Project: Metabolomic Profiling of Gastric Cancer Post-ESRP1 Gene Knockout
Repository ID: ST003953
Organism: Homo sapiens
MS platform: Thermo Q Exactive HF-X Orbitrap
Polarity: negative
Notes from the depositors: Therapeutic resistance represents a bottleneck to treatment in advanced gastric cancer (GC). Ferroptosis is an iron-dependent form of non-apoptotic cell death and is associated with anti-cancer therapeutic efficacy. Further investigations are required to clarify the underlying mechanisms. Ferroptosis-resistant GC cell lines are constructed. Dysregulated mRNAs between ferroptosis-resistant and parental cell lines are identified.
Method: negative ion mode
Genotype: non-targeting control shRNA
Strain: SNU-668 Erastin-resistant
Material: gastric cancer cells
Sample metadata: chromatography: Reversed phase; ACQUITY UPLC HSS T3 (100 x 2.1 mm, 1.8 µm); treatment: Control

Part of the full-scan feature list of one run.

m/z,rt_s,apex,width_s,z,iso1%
434.267,376,1.1e6,3,-,-
546.282,376,8.7e5,4,-,-
580.317,376,5.6e5,3,-,-
338.270,376,5.4e5,2,-,-
302.746,376,4.2e5,20,-,-
351.220,376,4.1e5,2,-,-
530.324,376,3.7e5,3,-,-
750.543,376,3.4e5,8,-,-
299.259,377,1.9e6,3,-,-
219.891,377,1.9e6,13,-,-
463.293,377,1.4e6,3,-,-
159.859,377,1.0e6,11,-,-
122.893,377,9.8e5,10,-,-
243.953,377,7.5e5,9,-,-
374.247,377,6.6e5,2,-,-
384.717,377,4.1e5,19,-,-
119.906,377,3.8e5,11,-,-
410.161,377,1.6e6,4,1,26
221.888,377,1.6e6,13,-,-
528.308,377,9.4e5,3,1,31
393.171,377,8.5e5,4,-,-
711.504,377,6.3e5,5,-,-
542.301,377,6.0e5,3,-,-
297.207,377,5.2e5,4,-,-
552.329,377,4.8e5,2,-,-
443.098,377,4.5e5,3,-,-
492.309,377,3.8e5,3,-,-
468.119,377,3.7e5,2,-,-
262.764,377,3.0e5,9,-,-
709.505,378,1.9e6,4,-,-
422.267,378,1.5e6,3,-,-
337.184,378,1.1e6,5,-,-
659.513,378,9.9e5,4,1,40
840.531,378,9.3e5,6,1,67
736.524,378,8.2e5,5,1,55
773.532,378,7.0e5,19,-,-
460.283,378,6.6e5,3,-,-
399.116,378,6.0e5,5,-,-
441.101,378,5.5e5,4,-,-
388.024,378,5.0e5,2,-,-
118.925,378,5.0e5,6,-,-
321.813,378,4.9e5,7,-,-
386.027,378,4.5e5,2,-,-
447.298,378,3.1e5,2,-,-
432.278,378,2.9e5,2,-,-
563.270,378,7.5e5,2,-,-
850.560,378,6.6e5,6,1,57
199.815,378,4.8e5,12,-,-
92.911,378,4.2e5,9,-,-
195.824,378,3.3e5,3,-,-
435.251,378,3.3e5,7,-,-
218.931,378,2.8e5,4,-,-
522.282,379,3.6e6,4,1,29
137.891,379,2.2e6,9,-,-
536.251,379,1.8e6,3,1,43
719.534,379,1.1e6,5,1,42
319.227,379,8.0e5,3,-,-
199.855,379,7.5e5,19,-,-
824.543,379,6.2e5,10,-,-
356.226,379,5.7e5,2,-,-
209.094,379,5.3e5,8,-,-
313.238,379,5.3e5,8,-,-
179.892,379,3.6e5,13,-,-
397.307,379,3.4e5,2,-,-
146.958,379,3.3e5,6,-,-
401.113,379,2.9e5,3,-,-
774.528,379,3.6e6,7,-,-
257.212,379,2.4e6,3,1,15
269.212,379,9.1e5,6,-,-
295.227,379,8.2e5,3,-,-
197.818,379,7.7e5,31,-,-
301.217,379,5.7e5,3,-,-
216.934,379,5.1e5,12,-,-
745.549,379,5.0e5,10,1,52
337.205,379,4.9e5,5,-,-
685.528,379,3.3e5,7,-,-
738.484,380,2.2e6,7,1,56
281.248,380,1.8e6,6,1,22
714.506,380,1.5e6,7,1,63
183.012,380,8.0e5,12,-,-
710.508,380,7.2e5,5,-,-
735.520,380,7.1e5,6,-,-
158.862,380,6.4e5,5,-,-
822.457,380,5.6e5,5,1,56
883.533,380,4.7e5,23,-,-
153.832,380,4.7e5,12,-,-
113.925,380,3.3e6,6,-,-
748.512,380,1.6e6,7,-,-
571.288,380,1.5e6,5,1,31
362.237,380,1.2e6,4,-,-
177.949,380,9.6e5,4,-,-
688.491,380,7.5e5,5,1,45
655.262,380,3.9e5,4,-,-
775.532,381,1.7e6,6,1,42
399.155,381,9.2e5,5,-,-
483.272,381,5.9e5,7,-,-
283.228,381,5.4e5,2,-,-
153.903,381,4.1e5,31,-,-
153.902,381,3.2e5,13,-,-
363.209,381,1.4e6,3,-,-
521.260,381,1.3e6,3,1,16
514.385,381,7.0e5,1,-,-
407.187,381,6.3e5,6,-,-
490.071,381,6.1e5,2,-,-
365.206,381,6.0e5,3,-,-
255.233,381,5.9e5,6,-,-
466.293,381,4.6e5,3,-,-
504.270,381,4.3e5,2,-,-
303.095,381,3.2e5,15,-,-
494.241,382,2.9e6,3,1,21
376.262,382,2.4e6,2,1,27
340.285,382,1.3e6,2,-,-
488.074,382,7.7e5,2,-,-
277.123,382,7.1e5,4,-,-
403.281,382,6.7e5,2,-,-
801.547,382,6.5e5,9,-,-
552.199,382,5.4e5,3,-,-
833.518,382,5.4e5,25,-,-
860.546,382,4.9e5,2,-,-
126.030,382,4.8e5,4,-,-
375.225,382,4.0e5,8,-,-
413.132,382,4.0e5,6,-,-
722.498,382,3.0e5,4,-,-
397.158,382,2.4e6,6,1,30
583.335,382,2.2e6,5,1,25
356.280,382,1.2e6,3,-,-
424.177,382,1.0e6,5,1,29
749.516,382,6.7e5,8,-,-
520.257,382,6.5e5,2,-,-
455.117,382,3.1e5,4,-,-
406.263,383,2.0e6,5,1,34
396.092,383,9.7e5,2,-,-
329.186,383,8.1e5,2,-,-
614.275,383,5.3e5,3,-,-
616.273,383,4.4e5,4,-,-
225.222,383,1.9e6,3,-,-
334.223,383,1.9e6,3,-,-
367.264,383,1.4e6,2,-,-
207.050,383,4.2e5,24,-,-
712.467,383,3.9e5,5,-,-
394.218,383,3.4e5,4,-,-
173.081,383,2.9e5,2,-,-
358.242,383,2.8e6,2,1,18
333.220,383,2.8e6,3,-,-
335.217,383,9.8e5,2,-,-
353.215,383,8.9e5,6,-,-
360.267,383,7.4e5,2,-,-
251.238,383,6.2e5,2,-,-
117.928,384,3.1e6,18,-,-
114.933,384,1.4e6,21,-,-
365.246,384,1.1e6,3,-,-
384.257,384,8.1e5,2,-,-
160.880,384,4.8e5,20,-,-
136.920,384,4.1e5,19,-,-
147.029,384,3.6e5,12,-,-
329.233,384,3.1e5,12,-,-
450.298,384,2.9e6,3,1,25
790.515,384,2.2e6,7,1,67
800.544,384,1.5e6,7,-,-
391.261,384,1.2e6,2,-,-
253.217,384,8.6e5,4,-,-
136.898,384,6.7e5,13,-,-
367.243,384,6.0e5,3,-,-
134.900,384,5.9e5,5,-,-
160.935,384,4.3e5,12,-,-
329.248,385,8.9e5,4,-,-
321.220,385,7.4e5,2,-,-
866.545,385,3.3e5,5,-,-
115.896,385,1.0e6,18,-,-
279.233,385,9.9e5,3,-,-
538.267,385,8.1e5,2,-,-
158.982,385,5.7e5,25,-,-
253.253,385,4.7e5,6,-,-
221.903,385,2.9e5,2,-,-
115.943,386,9.4e5,20,-,-
102.931,386,6.2e5,15,-,-
440.074,386,4.4e5,4,-,-
165.836,386,3.8e5,5,-,-
442.071,386,3.5e5,5,-,-
171.065,386,2.8e5,4,-,-
159.010,386,1.3e6,13,-,-
138.889,386,1.1e6,12,-,-
115.942,386,1.1e6,7,-,-
155.910,386,8.6e5,14,-,-
328.756,386,7.1e5,15,-,-
817.534,386,6.4e5,9,-,-
195.799,386,5.1e5,5,-,-
305.248,386,5.1e5,3,-,-
86.006,386,4.5e5,23,-,-
367.231,386,4.3e5,7,-,-
466.089,386,3.8e5,3,-,-
115.914,386,3.4e5,3,-,-
514.305,386,3.4e5,2,-,-
130.888,386,3.0e5,7,-,-
325.274,387,2.1e6,2,1,28
133.923,387,2.1e6,19,-,-
577.343,387,1.2e6,2,1,49
326.759,387,9.5e5,13,-,-
90.987,387,5.0e5,22,-,-
115.924,387,4.5e5,10,-,-
604.362,387,4.1e5,2,-,-
142.928,387,3.7e5,8,-,-
75.008,387,3.3e5,2,-,-
393.241,387,3.0e5,2,-,-
786.528,387,3.0e5,8,-,-
700.527,387,7.7e5,5,1,40
261.137,387,3.3e5,12,-,-
156.865,388,3.1e6,29,-,-
136.862,388,1.2e6,16,-,-
524.298,388,9.7e5,4,1,34
277.122,388,4.2e5,3,-,-
153.832,388,4.0e5,16,-,-
119.034,388,4.0e5,10,-,-
130.991,388,1.6e6,14,-,-
199.815,388,5.1e5,5,-,-
818.533,388,4.4e5,15,-,-
492.107,388,3.7e5,3,-,-
179.946,388,3.4e5,12,-,-
346.727,388,3.3e5,13,-,-
173.925,388,3.3e5,18,-,-
134.046,388,3.2e5,5,-,-
183.834,389,1.3e6,2,-,-
195.863,389,1.0e6,18,-,-
816.531,389,9.8e5,6,-,-
390.268,389,6.0e5,6,-,-
826.559,389,5.0e5,13,-,-
423.326,389,4.7e5,3,-,-
150.889,389,4.5e5,17,-,-
202.802,389,3.4e5,21,-,-
257.819,389,3.3e5,12,-,-
834.524,389,3.1e5,10,-,-
362.254,389,7.5e5,3,-,-
337.232,389,5.3e5,3,-,-
489.277,390,2.2e6,7,1,28
335.236,390,1.5e6,3,-,-
283.110,390,9.3e5,6,-,-
374.131,390,8.4e5,2,-,-
420.068,390,5.0e5,2,-,-
340.736,390,4.9e5,13,-,-
386.273,390,4.5e5,3,-,-
192.958,390,4.4e5,9,-,-
425.713,390,3.8e5,9,-,-
276.832,390,3.2e5,6,-,-
155.829,390,3.0e5,24,-,-
303.145,390,2.8e5,6,-,-
134.864,390,2.9e6,12,-,-
177.844,390,2.1e6,6,-,-
418.071,390,1.3e6,2,-,-
223.885,390,1.2e6,11,-,-
416.074,390,1.2e6,3,-,-
355.158,390,1.1e6,2,-,-
197.796,390,9.1e5,8,-,-
195.800,390,7.0e5,5,-,-
134.888,390,6.8e5,10,-,-
175.839,390,6.6e5,5,-,-
302.746,390,6.0e5,14,-,-
255.233,390,5.6e5,3,-,-
460.647,390,5.1e5,12,-,-
416.665,390,4.2e5,13,-,-
165.939,390,3.6e5,14,-,-
201.925,390,3.5e5,10,-,-
404.686,390,3.3e5,13,-,-
204.791,390,3.0e5,10,-,-
165.836,390,2.9e5,8,-,-
400.147,391,2.5e6,3,1,29
101.933,391,2.3e6,58,-,-
381.173,391,2.3e6,3,1,23
176.836,391,1.9e6,5,-,-
393.277,391,1.5e6,3,1,34
197.860,391,1.4e6,16,-,-
134.923,391,1.1e6,14,-,-
130.928,391,9.8e5,54,-,-
419.121,391,6.8e5,3,-,-
199.019,391,5.1e5,3,-,-
381.246,391,4.6e5,8,-,-
474.624,391,4.5e5,11,-,-
485.669,391,4.1e5,11,-,-
152.871,391,3.8e5,11,-,-
292.807,391,3.5e5,11,-,-
183.930,391,3.3e5,12,-,-
281.248,391,3.3e6,3,1,18
117.918,391,2.5e6,14,-,-
87.002,391,2.2e6,14,-,-
117.935,391,1.6e6,18,-,-
134.921,391,1.3e6,12,1,18
298.751,391,6.5e5,11,-,-
173.842,391,5.9e5,6,-,-
458.650,391,5.1e5,9,-,-
400.691,391,5.0e5,14,-,-
445.681,391,4.5e5,9,-,-
218.103,391,4.0e5,12,-,-
603.583,391,3.9e5,2,-,-
516.608,391,3.3e5,9,-,-
98.948,391,3.2e5,12,-,-
395.261,391,3.2e5,5,-,-
518.605,391,3.0e5,8,-,-
733.550,391,2.9e5,3,-,-
440.094,391,2.9e5,2,-,-
243.123,391,2.9e5,2,-,-
268.801,392,2.7e6,15,-,-
197.022,392,1.2e6,53,-,-
443.093,392,7.6e5,3,-,-
427.710,392,5.6e5,10,-,-
402.688,392,5.4e5,12,-,-
217.896,392,4.0e5,3,-,-
536.576,392,3.3e5,11,-,-
534.579,392,3.2e5,13,-,-
170.847,392,3.2e5,9,-,-
270.798,392,2.0e6,14,-,-
134.896,392,1.7e6,3,-,-
197.754,392,1.3e6,22,-,-
344.730,392,7.4e5,14,-,-
224.819,392,6.7e5,16,-,-
288.769,392,5.8e5,13,-,-
443.684,392,4.6e5,11,-,-
805.534,392,4.0e5,2,-,-
788.543,392,3.8e5,8,-,-
723.520,392,3.8e5,5,-,-
284.775,393,2.0e6,15,-,-
842.546,393,1.0e6,5,1,71
342.733,393,9.7e5,13,-,-
778.514,393,6.9e5,6,1,63
657.277,393,4.4e5,5,-,-
418.662,393,4.4e5,13,-,-
294.803,393,3.2e5,11,-,-
153.833,393,3.2e5,15,-,-
161.875,393,2.9e5,12,-,-
313.791,393,1.2e6,10,-,-
752.499,393,4.2e5,7,-,-
827.561,393,3.3e5,7,-,-
303.851,393,3.2e5,11,-,-
161.849,393,3.2e5,7,-,-
315.788,393,3.0e5,2,-,-
234.848,393,2.9e5,8,-,-
327.290,394,7.4e5,2,-,-
852.575,394,7.0e5,5,1,60
427.321,394,5.4e5,2,-,-
476.621,394,4.9e5,14,-,-
199.815,394,4.7e5,5,-,-
324.762,394,4.3e5,11,-,-
462.644,394,3.6e5,10,-,-
383.729,394,3.5e5,9,-,-
214.879,394,3.2e5,12,-,-
353.778,394,8.5e5,10,-,-
325.770,394,6.3e5,9,-,-
386.715,394,4.7e5,14,-,-
384.718,394,4.5e5,13,-,-
185.865,394,4.4e5,14,-,-
351.781,394,4.2e5,12,-,-
487.666,394,4.0e5,11,-,-
869.564,394,3.4e5,5,-,-
280.854,394,3.3e5,6,-,-
180.841,394,3.3e5,15,-,-
411.736,394,3.3e5,12,-,-
530.658,394,2.9e5,3,-,-
129.975,395,3.7e6,10,-,-
266.804,395,1.8e6,14,-,-
146.999,395,1.0e6,22,-,-
508.339,395,7.2e5,4,-,-
146.958,395,6.1e5,12,-,-
568.361,395,6.1e5,4,-,-
396.771,395,5.6e5,6,-,-
387.723,395,5.1e5,10,-,-
170.870,395,4.4e5,15,-,-
503.640,395,4.0e5,11,-,-
180.899,395,3.7e5,16,-,-
394.774,395,3.7e5,11,-,-
242.790,395,3.4e5,7,-,-
413.733,395,3.3e5,12,-,-
324.835,395,3.2e5,5,-,-
170.854,395,2.9e5,12,-,-
226.816,395,1.0e6,10,-,-
369.752,395,9.6e5,10,-,-
558.332,395,8.9e5,4,1,35
272.795,395,7.1e5,14,-,-
197.798,395,6.0e5,5,-,-
358.707,395,5.5e5,3,-,-
203.844,395,5.4e5,13,-,-
195.800,395,4.2e5,14,-,-
264.880,395,4.0e5,12,-,-
501.643,395,3.9e5,5,-,-
454.729,395,3.6e5,6,-,-
367.755,395,5.5e5,11,-,-
92.944,395,5.1e5,69,-,-
321.813,395,5.1e5,9,-,-
360.704,395,4.7e5,13,-,-
340.809,395,3.3e5,10,-,-
245.893,395,3.1e5,10,-,-
398.694,395,3.1e5,9,-,-
363.834,395,2.9e5,7,-,-
146.972,396,5.8e5,9,-,-
218.965,396,3.7e5,33,-,-
135.920,396,2.7e6,15,-,-
805.525,397,3.7e5,6,-,-
234.848,397,3.5e5,6,-,-
744.552,397,4.8e5,5,-,-
134.046,397,3.7e5,7,-,-
130.050,397,3.2e5,26,-,-
737.536,398,3.5e6,8,1,52
802.559,398,2.5e6,8,-,-
